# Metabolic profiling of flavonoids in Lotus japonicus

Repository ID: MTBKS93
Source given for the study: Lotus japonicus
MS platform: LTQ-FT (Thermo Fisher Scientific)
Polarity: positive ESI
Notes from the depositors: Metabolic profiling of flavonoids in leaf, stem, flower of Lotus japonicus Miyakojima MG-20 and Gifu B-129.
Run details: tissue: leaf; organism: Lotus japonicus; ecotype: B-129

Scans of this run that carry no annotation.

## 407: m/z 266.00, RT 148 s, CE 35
249.15 (100)

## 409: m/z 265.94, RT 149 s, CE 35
249.16 (100), 248.52 (6)

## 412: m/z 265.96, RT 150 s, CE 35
249.08 (100)

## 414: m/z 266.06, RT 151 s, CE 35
249.07 (100)

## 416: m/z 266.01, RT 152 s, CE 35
249.16 (100), 248.55 (7)

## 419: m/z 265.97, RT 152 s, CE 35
249.04 (100)

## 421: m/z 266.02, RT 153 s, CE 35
249.04 (100)

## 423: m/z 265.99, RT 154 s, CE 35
249.04 (100)

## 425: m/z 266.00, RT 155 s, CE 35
249.06 (100)

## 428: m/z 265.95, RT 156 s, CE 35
249.06 (100)

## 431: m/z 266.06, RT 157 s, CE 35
249.15 (100)

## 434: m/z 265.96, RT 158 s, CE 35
249.06 (100)

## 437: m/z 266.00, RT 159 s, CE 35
249.06 (100)

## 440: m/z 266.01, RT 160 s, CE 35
249.06 (100)

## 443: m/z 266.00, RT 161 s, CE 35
249.01 (100)

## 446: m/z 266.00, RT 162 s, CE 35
249.12 (100)

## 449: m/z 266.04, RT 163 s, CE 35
249.01 (100)

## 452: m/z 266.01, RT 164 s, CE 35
249.02 (100)

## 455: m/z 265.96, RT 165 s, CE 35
249.11 (100)

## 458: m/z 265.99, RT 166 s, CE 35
249.08 (100)

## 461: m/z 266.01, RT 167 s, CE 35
249.01 (100)

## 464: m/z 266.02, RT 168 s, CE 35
249.07 (100)

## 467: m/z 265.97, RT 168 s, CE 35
249.14 (100)

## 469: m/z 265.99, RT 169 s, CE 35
249.14 (100)

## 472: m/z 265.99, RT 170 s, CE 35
249.02 (100)

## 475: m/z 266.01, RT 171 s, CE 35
249.07 (100)

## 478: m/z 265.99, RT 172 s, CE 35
249.09 (100)

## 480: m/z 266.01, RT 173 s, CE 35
249.04 (100)

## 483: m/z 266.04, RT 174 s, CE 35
249.03 (100)

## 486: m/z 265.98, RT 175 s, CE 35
249.05 (100)

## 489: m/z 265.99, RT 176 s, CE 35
249.05 (100)

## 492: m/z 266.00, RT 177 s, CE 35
249.03 (100)

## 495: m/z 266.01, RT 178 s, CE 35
249.03 (100)

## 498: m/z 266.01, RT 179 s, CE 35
249.05 (100)

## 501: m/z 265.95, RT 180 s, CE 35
249.13 (100)

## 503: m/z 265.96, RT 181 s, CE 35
249.04 (100)

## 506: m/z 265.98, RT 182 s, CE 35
249.02 (100)

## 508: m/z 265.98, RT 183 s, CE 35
249.11 (100)

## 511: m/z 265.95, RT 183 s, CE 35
249.05 (100)

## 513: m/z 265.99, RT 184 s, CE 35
249.09 (100)

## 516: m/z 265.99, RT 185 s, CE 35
249.04 (100)

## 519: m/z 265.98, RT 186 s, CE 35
248.99 (100)

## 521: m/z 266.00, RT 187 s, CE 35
249.06 (100)

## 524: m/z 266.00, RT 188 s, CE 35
249.05 (100)

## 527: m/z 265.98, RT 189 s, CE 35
249.03 (100)

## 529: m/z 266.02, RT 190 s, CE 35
249.13 (100)

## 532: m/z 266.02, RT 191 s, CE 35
249.07 (100)

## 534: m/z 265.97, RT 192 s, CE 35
249.02 (100)

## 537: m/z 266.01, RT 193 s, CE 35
249.07 (100)

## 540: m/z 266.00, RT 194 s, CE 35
249.03 (100)

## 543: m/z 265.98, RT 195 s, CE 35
249.04 (100)
